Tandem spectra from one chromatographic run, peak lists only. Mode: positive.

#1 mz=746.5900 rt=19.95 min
#, MZ, height
1, 184.020, 100
2, 184.979, 20
3, 185.995, 2
4, 483.374, 1
5, 605.489, 2
6, 623.508, 1
7, 703.486, 13

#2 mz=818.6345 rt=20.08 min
#, MZ, height
1, 184.069, 17
2, 504.519, 1
3, 510.880, 1
4, 677.802, 1
5, 758.635, 4
6, 759.728, 24
7, 760.707, 100
8, 789.775, 1
9, 800.760, 1
10, 801.681, 1

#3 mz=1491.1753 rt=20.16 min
#, MZ, height
1, 713.666, 2
2, 731.646, 55
3, 732.671, 3
4, 745.692, 3
5, 760.641, 78
6, 761.630, 5
7, 774.652, 9
8, 863.745, 2
9, 884.620, 1
10, 914.642, 2
11, 943.705, 100
12, 944.668, 6
13, 1432.175, 1

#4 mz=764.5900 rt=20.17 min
#, MZ, height
1, 124.999, 4
2, 184.073, 100
3, 185.077, 42
4, 186.077, 47
5, 187.081, 11
6, 188.082, 1

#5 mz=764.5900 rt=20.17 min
#, MZ, height
1, 166.173, 1
2, 184.003, 100
3, 185.008, 49
4, 185.999, 55
5, 187.004, 20
6, 187.965, 3
7, 477.045, 2
8, 498.207, 2
9, 499.206, 1
10, 500.531, 2
11, 504.315, 3
12, 506.426, 1
13, 577.548, 2
14, 623.885, 6
15, 637.038, 4
16, 721.605, 1

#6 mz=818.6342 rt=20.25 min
#, MZ, height
1, 183.986, 19
2, 504.382, 1
3, 552.301, 4
4, 677.813, 2
5, 690.504, 1
6, 758.480, 2
7, 759.561, 11
8, 760.566, 100
9, 801.651, 1

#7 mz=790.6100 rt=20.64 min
#, MZ, height
1, 125.000, 4
2, 127.004, 2
3, 184.073, 100
4, 185.077, 43
5, 186.077, 44
6, 187.081, 10
7, 188.082, 2

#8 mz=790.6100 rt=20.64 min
#, MZ, height
1, 183.969, 100
2, 184.966, 47
3, 185.972, 49
4, 186.963, 13
5, 187.988, 2
6, 505.290, 1
7, 527.456, 2
8, 528.446, 1

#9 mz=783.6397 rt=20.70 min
#, MZ, height
1, 184.011, 100
2, 185.066, 4
3, 600.677, 3
4, 659.632, 1
5, 723.604, 1
6, 724.591, 13
7, 765.735, 12

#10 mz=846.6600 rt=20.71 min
#, MZ, height
1, 184.035, 46
2, 413.427, 2
3, 523.346, 1
4, 562.603, 1
5, 663.562, 5
6, 749.689, 1
7, 775.661, 1
8, 786.686, 5
9, 787.649, 35
10, 788.791, 37
11, 808.686, 100
12, 809.732, 29
13, 810.592, 2
14, 824.708, 2
15, 828.487, 2
16, 829.626, 2

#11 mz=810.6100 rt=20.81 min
#, MZ, height
1, 184.017, 100
2, 185.013, 8
3, 524.412, 1
4, 625.599, 1
5, 626.569, 7
6, 627.553, 6
7, 630.670, 2
8, 749.702, 5
9, 750.575, 36
10, 751.560, 34
11, 791.769, 1
12, 792.711, 9

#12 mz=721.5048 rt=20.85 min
#, MZ, height
1, 96.884, 1
2, 113.905, 1
3, 120.014, 1
4, 125.000, 3
5, 146.982, 2
6, 148.025, 1
7, 176.142, 1
8, 184.073, 100
9, 185.077, 23
10, 186.078, 12
11, 280.299, 5
12, 281.302, 3
13, 285.718, 1
14, 291.233, 1
15, 321.027, 1
16, 352.378, 1
17, 495.266, 2
18, 551.329, 3
19, 607.387, 3

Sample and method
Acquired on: LTQ Velos ETD
Study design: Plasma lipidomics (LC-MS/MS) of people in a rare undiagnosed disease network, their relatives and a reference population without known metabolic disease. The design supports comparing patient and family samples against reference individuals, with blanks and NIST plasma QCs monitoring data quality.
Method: LC-MS/MS lipidomics positive mode
Run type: pooled QC
Title: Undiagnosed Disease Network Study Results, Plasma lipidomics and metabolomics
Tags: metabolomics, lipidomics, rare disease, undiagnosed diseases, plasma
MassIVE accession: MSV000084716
